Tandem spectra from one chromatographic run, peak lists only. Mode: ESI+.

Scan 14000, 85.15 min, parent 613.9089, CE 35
# top
595.7053
# high
553.3597
# mid
251.1232 / 277.1902 / 338.9588 / 350.9919 / 353.3184 / 383.3984 / 414.5043 / 519.5566 / 536.4377 / 554.3110 / 577.3214
# low
195.2086 / 230.9681 / 293.3404 / 379.2686 / 397.9617 / 401.3385 / 442.6873 / 443.5304 / 469.3939 / 483.2006 / 484.1867 / 495.4240 / 497.6832 / 525.6310 / 578.4340

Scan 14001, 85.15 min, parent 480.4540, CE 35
# top
462.3821
# high
463.0999
# mid
280.3357 / 299.2292 / 308.3492 / 329.1603 / 334.8985 / 393.4745 / 404.1431 / 408.3546 / 419.7072 / 435.4676 / 436.1274 / 437.4837 / 444.2176 / 451.1750 / 453.3396
# low
230.9791 / 277.2078 / 315.2352 / 392.2478 / 402.0586 / 418.3488 / 425.4921 / 426.2946 / 431.3294 / 433.4883 / 463.9475

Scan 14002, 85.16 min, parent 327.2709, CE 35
# top
310.1985
# mid
268.9120
# low
228.2147 / 250.2157 / 292.2927 / 310.9965

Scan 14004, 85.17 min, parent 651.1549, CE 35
# top
271.0681
# high
519.2297
# low
433.1168 / 518.6216 / 565.1152

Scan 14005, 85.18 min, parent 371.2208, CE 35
# top
353.3364
# mid
355.0855
# low
133.1179 / 164.9873 / 213.1120 / 221.1524 / 273.1485 / 297.2537 / 311.2690 / 311.9957 / 315.1783 / 325.1902 / 335.1862 / 338.9824 / 340.3920 / 343.2730 / 361.9567

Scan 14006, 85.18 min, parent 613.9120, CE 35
# top
595.1032
# high
359.0162 / 523.0793 / 539.4062 / 568.2906 / 596.3040
# mid
239.0592 / 319.2901 / 361.3026 / 381.0764 / 383.3124 / 384.2109 / 386.9896 / 412.1625 / 425.2587 / 437.3016 / 441.6990 / 465.0748 / 467.4927 / 469.6625 / 479.2164 / 485.4621 / 501.3854 / 511.2216 / 513.5596 / 537.3295 / 551.2999 / 556.6010

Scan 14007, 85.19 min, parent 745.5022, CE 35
# top
685.1320 / 726.9587
# high
325.2398 / 470.1384 / 577.7081 / 601.3179 / 623.5568 / 669.3004
# mid
235.9026 / 247.2454 / 311.3878 / 349.4241 / 380.0838 / 393.1347 / 493.2922 / 528.3452 / 545.3553 / 571.4766 / 573.5866 / 575.5754 / 613.0344 / 635.6701 / 655.3273 / 658.8549 / 667.3295 / 671.3371 / 701.6329 / 721.6767

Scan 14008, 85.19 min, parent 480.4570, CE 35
# top
463.5420
# high
163.0194 / 169.1281 / 208.2649 / 251.2888 / 253.2447 / 265.3251 / 285.2972 / 286.3558 / 305.2684 / 307.2860 / 321.0902 / 362.1231 / 375.7957 / 387.8654 / 393.4312 / 394.0331 / 406.2827 / 419.5155 / 420.3683 / 423.0622 / 423.9553 / 434.0225 / 444.1992 / 449.9972 / 464.3218
# mid
406.9817 / 437.1503

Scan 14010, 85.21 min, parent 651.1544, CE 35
# top
271.0428
# high
519.0628
# low
433.1352 / 565.1257

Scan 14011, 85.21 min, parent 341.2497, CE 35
# top
323.2133
# mid
151.0637 / 191.1459 / 217.1863 / 231.1033 / 243.2033 / 257.1038 / 285.2138
# low
121.0190 / 135.0617 / 165.0521 / 177.0555 / 189.1050 / 203.0536 / 205.1698 / 229.1666 / 245.1245 / 247.2443 / 259.2093 / 271.3012 / 299.2982

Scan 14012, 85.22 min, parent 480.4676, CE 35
# top
462.3668 / 462.9718
# high
444.9743
# mid
191.1040 / 315.2873 / 319.7836 / 334.2716 / 366.2638 / 409.3067 / 423.1193 / 436.6554 / 451.1504 / 457.3950 / 460.3879
# low
157.0525 / 188.7968 / 195.1162 / 289.3604 / 333.2259 / 339.2217 / 365.3280 / 367.2556 / 394.1505 / 402.2585 / 419.2956 / 431.1399 / 449.1307 / 458.2182

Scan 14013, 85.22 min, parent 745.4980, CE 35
# top
727.4537
# high
547.4228
# mid
236.8819 / 325.3198 / 327.1760 / 368.8324 / 447.5106 / 453.0779 / 489.3335 / 502.6564 / 512.2340 / 518.3607 / 544.1907 / 545.6159 / 565.6724 / 597.4638 / 612.1899 / 615.3902 / 617.3831 / 671.4520 / 685.6592 / 703.9023 / 730.4432
# low
253.2900 / 459.1396 / 521.2214 / 541.4294 / 557.4698

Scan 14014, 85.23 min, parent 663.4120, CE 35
# top
645.3128
# high
607.2732
# mid
307.1971 / 349.2005 / 439.2960 / 459.4493 / 473.2509 / 501.5098 / 561.5489 / 571.5111 / 583.6348 / 603.2365 / 605.6130 / 609.5625
# low
249.2126 / 283.0668 / 351.8413 / 379.2380 / 384.3270 / 397.1613 / 445.8864 / 448.9408 / 457.1843 / 551.1766 / 555.3868 / 567.5098 / 619.8390 / 627.1940

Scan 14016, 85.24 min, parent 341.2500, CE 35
# top
323.2332
# mid
151.0083 / 203.1601 / 217.1034 / 243.0872 / 285.2356
# low
123.0222 / 135.0740 / 149.0353 / 165.0118 / 179.0336 / 189.0661 / 191.1576 / 204.9865 / 229.1350 / 231.1616 / 245.1994 / 247.2526 / 257.1974 / 259.1910 / 271.1071 / 305.2468

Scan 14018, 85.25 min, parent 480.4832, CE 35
# top
462.5520
# high
463.3763
# mid
306.6923 / 373.3044 / 411.1413 / 434.1747 / 436.5205 / 444.1316 / 445.1497
# low
217.1022 / 232.1513 / 252.1188 / 283.1343 / 293.1193 / 298.0079 / 302.1268 / 320.3074 / 333.8168 / 379.9188 / 382.3304 / 393.3826 / 414.1512 / 419.6519 / 426.3651 / 453.2058

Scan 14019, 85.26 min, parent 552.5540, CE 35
# top
534.5433
# high
535.3408
# mid
247.1750 / 288.8104 / 312.9545 / 363.1270 / 371.0832 / 389.2777 / 420.3422 / 471.3353 / 492.4521 / 493.4113 / 495.2247 / 496.2658 / 502.6559 / 503.2679 / 516.4737
# low
181.2165 / 307.0527 / 311.3421 / 353.4373 / 368.9420 / 373.3021 / 381.1455 / 449.2176 / 506.2858 / 517.4949 / 533.7354

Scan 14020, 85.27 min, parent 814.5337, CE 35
# top
505.6035 / 648.6683 / 796.7027
# high
310.2930 / 341.1815 / 452.4268 / 458.2035 / 472.4320 / 478.5714 / 503.2831 / 519.3121 / 570.9938 / 599.9658 / 613.6489 / 627.6760 / 653.8972 / 672.3533 / 680.4676 / 713.3084 / 761.7266 / 768.9971
# mid
443.0529 / 533.6461 / 696.0920 / 706.3952 / 720.9733 / 756.4634 / 758.2781

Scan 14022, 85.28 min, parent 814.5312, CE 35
# top
796.4744
# high
367.2110 / 368.9516 / 601.1217 / 650.7136 / 651.4970 / 718.4579 / 754.6538
# mid
235.2267 / 253.2646 / 299.0865 / 360.8680 / 512.1957 / 519.0758 / 566.3455 / 605.8348 / 656.1314 / 680.1049 / 700.5469 / 760.3323

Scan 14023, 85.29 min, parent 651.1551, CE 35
# top
271.0810 / 272.1656 / 520.0703
# mid
518.8990 / 565.9833 / 633.2953
# low
404.0184 / 433.1566 / 434.0988 / 634.4695

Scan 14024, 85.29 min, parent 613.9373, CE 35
# top
425.2299 / 595.6121
# high
277.0482 / 285.2942 / 400.6979 / 409.2773 / 423.2319 / 525.3226 / 555.4316 / 565.1528 / 596.3143 / 605.0278
# mid
179.1628 / 280.2308 / 291.2510 / 299.1680 / 310.9922 / 351.1082 / 398.7686 / 449.3785 / 453.3971 / 454.7292 / 483.4284 / 510.9455 / 541.4754 / 545.3307 / 553.6839 / 582.5368

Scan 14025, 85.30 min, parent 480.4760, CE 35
# top
462.2964
# high
463.3223
# mid
168.8434 / 170.9188 / 312.6732 / 368.7165 / 376.2535 / 392.3940 / 393.7750 / 417.3783 / 422.2629 / 434.4618 / 435.0640 / 445.0974 / 452.1497
# low
151.2003 / 179.0069 / 265.9640 / 269.2445 / 291.3242 / 322.3854 / 363.2615 / 374.4502 / 382.2788 / 416.5055 / 421.2457 / 423.5025 / 436.9113

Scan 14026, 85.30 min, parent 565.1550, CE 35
# top
271.1282
# high
433.1223
# low
546.5253

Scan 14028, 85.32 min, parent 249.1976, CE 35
# top
122.9530
# high
105.0273
# mid
173.0320
# low
114.9307 / 231.0624

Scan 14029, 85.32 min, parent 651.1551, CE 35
# top
271.0586 / 272.0454 / 520.0599
# mid
519.0998 / 566.0301 / 633.4680
# low
404.1778 / 421.3463 / 433.1802 / 434.1455 / 590.8859

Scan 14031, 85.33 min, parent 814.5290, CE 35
# top
741.7100
# high
311.3116 / 565.6242 / 599.3788 / 617.2653 / 635.2630 / 657.8188 / 723.2527
# mid
253.0953 / 371.4377 / 389.0057 / 434.0853 / 448.9151 / 523.2969 / 543.2419 / 583.0602 / 609.5820 / 618.5474 / 629.7469 / 645.5349 / 669.5151 / 727.6728 / 729.7484 / 737.8713 / 755.5029 / 779.0764 / 779.9958 / 781.1901

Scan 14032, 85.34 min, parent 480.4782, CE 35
# top
462.3953
# high
389.6975
# mid
364.9652 / 375.1276 / 416.9593 / 420.4175 / 434.7628 / 436.9526 / 463.4593
# low
174.9590 / 191.0922 / 213.1899 / 278.1582 / 319.0971 / 338.7067 / 339.8606 / 346.3948 / 349.2967 / 369.2708 / 376.3033 / 379.4107 / 390.9341 / 392.3473 / 408.3553 / 421.1877 / 445.2224 / 453.3126 / 476.1983

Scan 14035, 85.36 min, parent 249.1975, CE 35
# top
122.9816
# high
104.9475
# mid
173.0149
# low
114.9122

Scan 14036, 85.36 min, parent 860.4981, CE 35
# top
501.3179
# mid
483.2686 / 606.6457 / 645.6276
# low
272.1603 / 389.2354 / 475.3030 / 549.3530 / 550.4248 / 604.6862 / 663.4212 / 726.5534 / 842.4917

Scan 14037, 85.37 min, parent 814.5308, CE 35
# top
523.3478 / 597.6968
# high
329.2863 / 455.1269 / 653.3468 / 727.3528 / 755.6395 / 764.3726 / 768.4598 / 773.6447 / 797.6415
# mid
287.2255 / 435.2856 / 505.5054 / 525.6998 / 531.5168 / 537.0588 / 556.3268 / 569.1978 / 603.6679 / 625.5093 / 633.1937 / 651.1054 / 683.5798 / 739.8261 / 757.0777 / 781.3984 / 783.8376

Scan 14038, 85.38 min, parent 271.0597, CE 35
# top
203.0638 / 253.1495
# high
152.9458 / 229.2840
# mid
193.1100 / 215.1302 / 224.9858 / 235.1860 / 241.0771 / 243.1388 / 252.0505
# low
120.9846 / 144.9724 / 147.0801 / 148.9646 / 153.9535 / 159.0315 / 170.8596 / 177.1010 / 189.1697 / 196.9496 / 210.9167 / 213.0907 / 223.1836 / 226.1277 / 227.1061

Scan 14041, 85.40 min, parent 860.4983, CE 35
# top
501.5057
# high
645.2433
# mid
369.3684 / 663.2316
# low
383.3715 / 389.0710 / 409.3489 / 427.8107 / 433.2847 / 445.1334 / 462.5350 / 483.4910 / 518.1377 / 525.8836 / 551.1996 / 627.2798 / 699.6932 / 762.7921 / 824.3687 / 842.7092

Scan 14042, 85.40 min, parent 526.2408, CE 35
# top
508.5270
# high
324.1033 / 441.0570
# mid
169.0252 / 193.7880 / 209.9253 / 212.9625 / 223.9811 / 228.2678 / 266.9704 / 280.0905 / 307.3464 / 334.2668 / 354.2761 / 365.1844 / 370.0248 / 395.2139 / 427.8155 / 435.2485 / 452.4546 / 459.1539 / 462.4175 / 465.8708 / 480.1927 / 481.1050 / 507.4458 / 509.3284 / 516.6169

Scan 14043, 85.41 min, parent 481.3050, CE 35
# top
339.3802 / 463.2464
# mid
418.9993

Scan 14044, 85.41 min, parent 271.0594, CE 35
# top
202.9607 / 253.0891
# high
152.9728 / 225.1335
# mid
211.1252 / 213.2111 / 223.1025 / 235.0852 / 243.2035
# low
108.8670 / 119.0166 / 145.0650 / 155.0311 / 171.1568 / 177.1016 / 188.9411 / 201.1139 / 217.2170 / 242.1120 / 254.1294 / 262.3169

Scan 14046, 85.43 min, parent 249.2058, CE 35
# top
122.9627
# high
104.9613
# mid
172.9821
# low
114.9104

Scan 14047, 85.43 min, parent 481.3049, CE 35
# top
339.2782 / 463.1939
# low
309.2498 / 419.1059

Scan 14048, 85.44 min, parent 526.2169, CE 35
# top
507.5589 / 509.4675
# high
359.9545 / 403.4599 / 508.4435
# mid
249.9712 / 253.0780 / 283.1526 / 297.2038 / 306.1119 / 342.4080 / 351.0359 / 408.4305 / 409.6868 / 410.6682 / 420.5009 / 429.2462 / 436.6577 / 446.9224 / 456.2374 / 464.4376 / 466.1718 / 476.7645 / 482.6957 / 490.2737 / 491.2006 / 505.6117 / 510.1528

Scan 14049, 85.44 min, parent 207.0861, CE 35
# top
151.0741 / 189.0581
# high
133.0561
# mid
88.9521 / 128.9753 / 144.9671 / 146.9001 / 175.9859 / 177.0598 / 179.0161
# low
68.9982 / 111.0340 / 149.0393 / 161.1463 / 163.0395 / 165.0688 / 165.9086 / 192.2290

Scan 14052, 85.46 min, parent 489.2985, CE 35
# top
471.3430
# high
295.1131
# mid
325.2344 / 359.3630 / 389.3255
# low
149.0267 / 197.1452 / 200.9432 / 203.0262 / 248.9873 / 269.2105 / 270.8562 / 282.2263 / 283.1169 / 298.9800 / 317.2590 / 329.2722 / 357.3423 / 368.9132 / 376.6967 / 397.0909 / 401.0785 / 426.2059 / 427.1678 / 443.0483 / 465.0353 / 472.3809

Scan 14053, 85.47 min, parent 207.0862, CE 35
# top
151.0013 / 188.9756
# high
133.0280 / 145.0468
# mid
89.0023 / 129.0713 / 146.9292 / 177.1248 / 179.0946
# low
68.9303 / 82.9210 / 109.0389 / 111.0206 / 149.1092 / 161.0364 / 165.0693 / 175.0878 / 176.0453 / 191.9745

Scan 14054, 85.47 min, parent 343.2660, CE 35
# top
325.1856
# mid
245.1735
# low
163.0365 / 177.0444 / 221.0216 / 287.2799 / 307.2255

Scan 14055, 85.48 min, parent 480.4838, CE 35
# top
462.3552
# high
339.1832
# mid
250.1124 / 309.1320 / 390.3777 / 418.2484 / 420.9973 / 421.6654 / 422.4152 / 423.3789 / 430.1189 / 463.3026
# low
239.0469 / 251.2581 / 265.2976 / 268.8826 / 278.8331 / 298.2767 / 345.1582 / 365.3380 / 376.4280 / 393.0180 / 410.6939 / 416.4712 / 419.1119 / 426.4090 / 442.1051 / 461.5395

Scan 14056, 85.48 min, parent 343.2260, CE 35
# top
325.3656
# mid
245.2409
# low
163.1486 / 177.1474 / 221.2102 / 307.2084

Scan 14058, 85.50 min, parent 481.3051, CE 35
# top
464.1511
# high
340.2859

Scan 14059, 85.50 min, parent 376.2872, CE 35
# top
358.2973
# high
330.2053 / 340.1506 / 341.2614
# mid
115.9826 / 126.8775 / 137.1068 / 192.1306 / 207.1736 / 248.3026 / 252.8516 / 267.9879 / 294.9913 / 315.9850 / 319.3860 / 320.1434 / 325.1789 / 331.2364 / 359.0957
# low
139.0323 / 194.1443 / 221.0844 / 227.1747 / 236.0494 / 297.3437 / 327.2669 / 348.9900 / 361.1812

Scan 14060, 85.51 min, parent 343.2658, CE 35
# top
325.1685
# mid
245.1110
# low
177.1024 / 221.1159 / 263.1575 / 287.2067 / 307.1912 / 314.3634

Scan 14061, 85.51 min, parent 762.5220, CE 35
# top
453.8628 / 550.1801
# high
533.2516
# mid
369.2686 / 502.4356 / 519.2880 / 558.3237 / 578.4570 / 580.6793 / 582.8096 / 660.2559 / 690.4863 / 744.3978
# low
269.2619 / 334.1714 / 388.1614 / 427.7637 / 451.2336 / 544.0328 / 545.3683 / 548.2333 / 554.3927 / 590.5668 / 592.4145 / 600.1490 / 665.9365 / 685.0393 / 688.4414

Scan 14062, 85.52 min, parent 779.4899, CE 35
# top
761.6154
# high
519.4841 / 521.6288 / 563.2523 / 633.3002 / 749.4011 / 760.9672
# mid
269.0231 / 335.4058 / 357.2191 / 375.3476 / 388.8016 / 417.5096 / 432.9482 / 473.2156 / 479.1563 / 491.5637 / 507.2555 / 533.1951 / 557.9811 / 583.2792 / 615.0076 / 645.5639 / 665.4796 / 717.4298 / 733.1240 / 743.2149 / 744.4795

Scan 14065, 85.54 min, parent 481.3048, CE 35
# top
340.4202 / 464.1367
# mid
339.3969 / 420.2635
# low
465.1755

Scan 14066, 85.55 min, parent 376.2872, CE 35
# top
358.2080
# high
319.0646 / 330.1445 / 340.8625 / 359.0295
# mid
112.9148 / 115.1393 / 142.0594 / 153.1188 / 171.2150 / 187.1609 / 191.1774 / 211.0095 / 222.1594 / 233.0475 / 265.0121 / 283.2775 / 300.6780 / 316.2368 / 321.1191 / 327.1306 / 330.9166 / 334.3649 / 335.2376 / 362.3151
# low
224.8128 / 259.0916 / 326.2209

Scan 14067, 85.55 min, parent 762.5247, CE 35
# top
453.3625 / 454.4557 / 550.3301
# high
356.3151 / 549.5439 / 600.2361 / 744.1398
# mid
283.2422 / 386.2703 / 438.2425 / 520.2055 / 536.4545 / 591.5996 / 630.1234 / 675.5294 / 687.8679 / 702.6951 / 719.5782 / 725.6284
# low
315.1270 / 316.1521 / 318.0010 / 427.0870 / 502.6824 / 562.0961 / 599.2641 / 611.1706 / 704.0565

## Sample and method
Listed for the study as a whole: Petroselinum crispum, blank sample
MS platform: LTQ-FT (Thermo Fisher Scientific)
Sample: tissue: shoot; cultivar: Paramount; treatment: greenhouse grown, 15N labeled
Dataset: LC-MS analysis of parsley
